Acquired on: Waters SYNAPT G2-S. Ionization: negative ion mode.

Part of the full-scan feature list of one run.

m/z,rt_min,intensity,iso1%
513.066,8.10,4.3e2,-
343.249,8.10,3.5e2,-
415.177,8.10,2.4e2,-
702.281,8.14,1.6e3,43
334.176,8.14,3.8e2,-
547.019,8.14,3.1e2,-
315.254,8.15,2.1e3,-
371.243,8.15,1.4e3,-
346.148,8.15,7.5e2,-
377.161,8.15,5.7e2,38
478.294,8.15,4.8e2,-
394.170,8.15,4.1e2,-
954.452,8.15,3.6e2,-
638.334,8.17,9.6e2,-
355.249,8.17,7.2e2,-
265.109,8.17,2.9e2,-
271.064,8.19,5.3e2,-
345.133,8.19,4.2e2,-
443.209,8.19,4.0e2,-
317.107,8.19,2.2e2,-
476.279,8.20,2.0e3,20
351.182,8.20,1.5e3,24
333.171,8.20,1.4e3,-
181.087,8.20,3.9e2,-
225.077,8.22,5.5e2,-
271.228,8.22,4.5e2,-
387.094,8.22,4.4e2,-
317.213,8.22,3.9e2,-
393.190,8.22,3.6e2,-
304.159,8.22,3.5e2,-
365.197,8.24,8.8e2,24
390.141,8.27,7.3e2,29
484.072,8.27,3.5e2,-
498.291,8.28,1.3e3,22
307.155,8.28,1.1e3,22
444.080,8.28,1.1e3,-
391.176,8.28,6.5e2,34
464.104,8.28,3.8e2,26
300.125,8.28,2.8e2,-
328.159,8.28,2.3e2,-
412.141,8.30,1.7e3,28
689.315,8.30,6.9e2,29
500.280,8.30,4.2e2,-
711.296,8.30,3.5e2,-
304.161,8.30,3.2e2,-
278.917,8.30,3.1e2,-
347.162,8.30,2.4e2,-
279.233,8.32,1.0e3,-
442.123,8.32,3.5e2,-
341.004,8.32,2.6e2,-
863.489,8.34,2.3e3,-
249.113,8.34,9.8e2,23
367.213,8.34,8.4e2,-
446.079,8.34,3.4e2,-
347.153,8.35,6.4e2,-
499.220,8.35,4.7e2,-
269.046,8.35,3.7e2,-
445.081,8.37,4.3e2,-
363.215,8.39,3.3e2,-
196.885,8.39,2.3e2,-
428.113,8.39,2.3e2,-
309.171,8.42,3.8e2,-
499.178,8.42,2.7e2,-
480.310,8.47,1.3e3,-
313.065,8.48,2.2e2,-
595.290,8.50,3.3e3,29
342.139,8.50,1.7e3,28
293.212,8.50,1.2e3,-
795.409,8.50,4.2e2,-
279.123,8.50,3.4e2,-
295.121,8.50,2.2e2,-
363.182,8.52,1.4e3,22
373.167,8.54,9.9e2,41
343.140,8.54,5.5e2,-
271.229,8.55,9.3e2,-
313.239,8.55,7.6e2,-
269.209,8.55,3.0e2,-
419.173,8.55,2.3e2,-
371.244,8.57,8.3e2,-
493.039,8.57,7.0e2,25
263.131,8.57,5.3e2,-
315.253,8.57,3.3e2,-
140.940,8.57,2.6e2,-
809.397,8.57,2.4e2,-
112.985,8.59,4.4e2,-
294.217,8.59,2.4e2,-
530.074,8.60,2.2e2,-
791.385,8.63,6.6e2,-
777.370,8.65,3.9e2,-
795.403,8.65,2.5e2,-
251.129,8.67,1.6e3,21
216.852,8.68,2.7e2,-
297.244,8.70,1.2e3,-
343.229,8.70,4.9e2,-
447.136,8.70,3.2e2,-
269.212,8.70,3.0e2,-
506.325,8.72,3.3e3,-
478.295,8.72,2.4e3,-
321.044,8.72,3.6e2,-
450.358,8.74,7.4e2,-
953.436,8.74,3.8e2,-
500.226,8.74,2.3e2,-
792.388,8.75,3.7e2,-
702.281,8.75,2.3e2,-
509.033,8.75,2.2e2,-
467.334,8.77,1.4e3,-
357.143,8.77,2.7e2,-
395.153,8.79,3.7e2,-
295.227,8.82,1.8e3,21
563.010,8.82,2.2e2,-
367.245,8.83,4.4e2,-
373.202,8.83,2.4e2,-
321.043,8.85,3.4e2,-
815.381,8.85,2.2e2,-
552.366,8.88,2.1e3,-
955.453,8.92,4.0e2,-
792.390,8.92,3.0e2,-
795.408,8.92,3.0e2,-
269.212,8.95,4.1e2,-
433.236,9.00,2.4e3,23
345.170,9.00,7.5e2,-
325.112,9.00,2.4e2,-
610.372,9.02,8.9e2,-
501.223,9.03,2.3e2,-
571.291,9.07,5.4e2,19
311.200,9.08,1.0e3,-
568.361,9.08,7.5e2,-
453.200,9.10,4.5e2,-
347.186,9.12,2.4e3,27
297.243,9.12,1.3e3,19
351.127,9.12,5.9e2,-
397.167,9.12,2.2e2,-
791.389,9.14,5.1e2,-
361.202,9.18,2.2e3,-
271.228,9.20,5.9e2,-
415.248,9.23,1.4e3,25
429.285,9.23,3.6e2,-
293.179,9.23,2.4e2,-
359.190,9.23,2.4e2,-
339.127,9.28,6.5e2,-
330.175,9.32,5.2e2,-
431.279,9.34,1.1e3,-
467.217,9.34,4.5e2,-
349.001,9.34,3.0e2,-
327.254,9.38,3.9e2,-
361.202,9.40,3.4e3,19
271.228,9.40,2.0e3,-
567.024,9.40,2.6e2,-
299.259,9.42,7.9e2,-
429.264,9.42,5.9e2,36
793.393,9.42,4.0e2,-
253.049,9.43,2.3e2,-
554.385,9.45,2.7e2,-
191.020,9.45,2.3e2,-
253.217,9.47,1.4e3,-
351.148,9.47,7.2e2,-
178.051,9.47,2.3e2,-
297.243,9.48,3.6e2,-
120.056,9.50,2.5e2,-
217.853,9.50,2.4e2,-
399.254,9.52,4.1e3,-
439.187,9.55,4.2e2,-
541.036,9.55,2.7e2,-
401.160,9.56,4.3e2,-
526.037,9.56,2.4e2,-
351.218,9.58,3.6e3,20
347.189,9.58,4.6e2,-
689.335,9.58,3.7e2,-
194.905,9.58,3.3e2,-
361.195,9.58,3.1e2,-
265.146,9.58,3.0e2,-
249.078,9.58,2.7e2,-
171.958,9.62,2.6e2,-
349.003,9.63,3.4e2,-
371.129,9.63,3.0e2,-
526.042,9.63,2.3e2,-
191.951,9.65,2.5e2,-
551.051,9.67,3.8e2,-
413.270,9.68,1.8e3,-
377.197,9.68,2.5e2,-
457.316,9.70,5.5e2,-
530.067,9.70,3.2e2,-
112.985,9.70,2.9e2,-
367.157,9.73,1.4e3,-
368.161,9.73,6.1e2,-
228.979,9.73,3.7e2,-
498.931,9.73,3.6e2,-
261.044,9.73,3.0e2,-
407.173,9.75,3.2e2,-
269.044,9.75,2.7e2,-
265.108,9.76,9.9e2,23
369.144,9.76,7.4e2,29
377.272,9.76,3.7e2,-
401.082,9.76,2.3e2,-
232.976,9.78,2.4e2,-
547.019,9.80,3.6e2,-
356.162,9.82,3.9e2,-
118.925,9.83,3.5e2,-
530.071,9.83,3.4e2,-
431.192,9.83,3.2e2,-
365.230,9.83,2.3e2,-
230.978,9.85,2.3e2,-
383.188,9.87,5.8e2,-
189.039,9.87,4.3e2,-
217.854,9.87,2.9e2,-
124.944,9.88,2.2e2,-
333.007,9.91,4.7e2,-
451.201,9.93,1.7e3,33
117.928,9.93,5.9e2,-
541.029,9.93,5.6e2,-
437.222,9.93,3.6e2,-
255.233,9.95,4.0e3,-
116.928,9.95,3.3e3,-
353.164,9.95,1.8e3,-
473.182,9.95,5.0e2,-
299.259,9.95,4.6e2,-
557.005,9.95,3.8e2,-
365.233,9.95,3.6e2,-
377.275,9.95,2.8e2,-
187.097,9.96,2.6e2,-
499.361,9.98,3.1e2,-
269.047,9.98,2.4e2,-
379.179,10.00,1.1e3,-
349.234,10.00,6.9e2,-
194.904,10.00,2.8e2,-
529.066,10.02,1.4e3,-
200.986,10.03,3.8e2,-
285.116,10.03,3.7e2,-
147.067,10.03,2.4e2,-
232.977,10.05,2.2e2,-
279.123,10.07,5.0e2,-
541.031,10.07,3.7e2,-
256.846,10.10,2.7e2,-
253.051,10.10,2.7e2,-
222.840,10.10,2.4e2,-
182.950,10.11,3.9e3,-
216.853,10.11,9.9e2,-
530.065,10.13,2.7e2,-
201.858,10.13,2.6e2,-
200.858,10.15,8.6e2,-
369.174,10.16,2.0e3,-
347.186,10.16,4.3e2,-
407.189,10.16,4.2e2,-
199.850,10.16,3.5e2,-
557.012,10.16,3.4e2,-
435.205,10.18,3.7e2,-
140.939,10.20,2.0e3,-
134.894,10.20,1.5e3,-
144.923,10.20,6.1e2,-
238.835,10.20,4.2e2,-
836.575,10.20,3.7e2,-
309.173,10.20,2.7e2,-
194.906,10.20,2.4e2,-
551.049,10.22,4.6e2,-
218.986,10.22,2.4e2,-
136.891,10.23,6.7e2,-
205.013,10.23,2.4e2,-
263.059,10.25,6.3e2,-
135.971,10.25,3.1e2,-
114.933,10.25,2.8e2,-
100.933,10.28,8.4e2,-
370.175,10.28,5.6e2,-
353.164,10.28,2.3e2,-
836.583,10.30,1.2e3,-
437.222,10.30,4.9e2,-
141.939,10.30,3.6e2,-
395.189,10.30,3.0e2,-
184.949,10.30,2.5e2,-
141.925,10.30,2.5e2,-
180.956,10.31,3.7e2,-
149.994,10.31,3.0e2,-
863.600,10.31,2.4e2,-
206.963,10.33,4.4e2,-
197.950,10.35,3.4e2,-
147.066,10.35,2.6e2,-
199.851,10.36,4.0e2,-
153.019,10.38,4.8e2,-
555.047,10.38,2.7e2,-
187.097,10.38,2.4e2,-
205.966,10.40,1.1e3,-
191.950,10.40,4.6e2,-
168.002,10.40,3.9e2,-
837.585,10.42,7.5e2,-
178.954,10.42,2.2e2,-
453.396,10.43,2.9e2,-
525.036,10.46,4.7e2,-
571.291,10.46,3.2e2,-
118.925,10.50,2.5e2,-
251.132,10.50,2.5e2,-
198.944,10.50,2.3e2,-
183.950,10.51,7.0e2,-
206.969,10.51,2.5e2,-
124.944,10.51,2.5e2,-
354.175,10.55,3.8e2,-
232.976,10.55,2.4e2,-
125.928,10.57,4.0e2,-
171.958,10.57,2.8e2,-
198.947,10.58,2.5e2,-
557.006,10.60,3.5e2,-
118.927,10.60,3.1e2,-
353.140,10.60,2.5e2,-
838.589,10.60,2.4e2,-
147.067,10.60,2.4e2,-
381.195,10.65,7.3e2,-
168.989,10.66,4.4e2,-
409.204,10.66,3.0e2,-
204.980,10.66,2.8e2,-
205.015,10.66,2.4e2,-
321.044,10.68,4.4e2,-
141.940,10.68,2.9e2,-
106.040,10.70,3.9e2,-
437.224,10.70,3.5e2,-
557.014,10.70,2.6e2,-
327.126,10.70,2.6e2,-
120.056,10.71,2.3e2,-
309.102,10.73,6.4e2,-
467.286,10.78,4.3e2,-
341.143,10.78,2.9e2,-
331.192,10.80,3.1e3,23
333.136,10.80,1.4e3,23
371.163,10.80,7.0e2,-
365.073,10.80,5.4e2,-
141.924,10.80,3.4e2,-
405.067,10.80,3.3e2,-
468.287,10.80,2.2e2,-
405.063,10.83,3.5e2,-
228.980,10.83,2.9e2,-
551.043,10.83,2.8e2,-
353.143,10.85,3.4e2,-
350.126,10.85,3.2e2,-
349.108,10.85,2.9e2,-
296.950,10.86,2.7e2,-
197.949,10.86,2.6e2,-
433.060,10.86,2.6e2,-
437.219,10.86,2.4e2,-
198.946,10.88,2.2e2,-
307.159,10.91,3.1e2,-
551.050,10.97,2.9e2,-
599.324,11.01,2.4e2,-
259.995,11.01,2.2e2,-
377.161,11.10,9.1e2,14
391.229,11.10,3.3e2,-
206.965,11.10,2.7e2,-
333.006,11.10,2.3e2,-
325.184,11.11,5.8e2,-
191.951,11.11,3.2e2,-
133.052,11.13,2.3e2,-
319.158,11.15,5.8e2,-
125.928,11.15,4.1e2,-
279.163,11.17,3.3e3,16
135.971,11.17,3.3e2,-
299.150,11.25,3.1e2,-
365.141,11.25,2.3e2,-
145.051,11.26,2.8e2,-
197.950,11.31,2.3e2,-
421.188,11.33,4.4e2,18
321.172,11.38,6.2e2,-
551.050,11.38,3.4e2,-
120.056,11.39,3.3e2,-
397.333,11.41,5.0e2,-
337.204,11.41,2.5e2,-
143.036,11.41,2.4e2,-
207.994,11.43,2.7e2,-
131.036,11.45,4.9e2,-
109.933,11.45,4.4e2,-
397.226,11.48,3.2e3,23
321.174,11.48,1.4e3,21
157.052,11.48,3.0e2,-
172.063,11.48,2.6e2,-
323.189,11.50,1.4e3,18
130.040,11.51,4.5e2,-
179.950,11.51,2.3e2,-
489.213,11.53,4.4e2,36
183.951,11.53,3.6e2,-
381.173,11.53,2.4e2,-
399.193,11.56,4.4e2,-
280.974,11.56,4.0e2,-
200.995,11.56,2.4e2,-
361.166,11.58,1.0e3,20
530.068,11.58,3.5e2,-
441.252,11.59,1.9e3,21
218.997,11.59,3.9e2,-
486.281,11.61,3.0e2,-
116.025,11.63,2.4e2,-
391.224,11.65,5.2e2,-
836.572,11.65,2.4e2,-
313.171,11.65,2.3e2,-
485.279,11.66,9.3e2,-
168.989,11.66,3.7e2,-
573.327,11.68,2.5e2,-
529.304,11.70,5.9e2,-
306.918,11.70,2.7e2,-
415.224,11.70,2.4e2,-
209.028,11.70,2.2e2,-
573.335,11.71,3.8e2,-
296.947,11.74,2.3e2,-
312.171,11.76,2.3e3,11
367.216,11.76,9.0e2,24
379.156,11.76,8.6e2,22
313.166,11.76,8.5e2,20
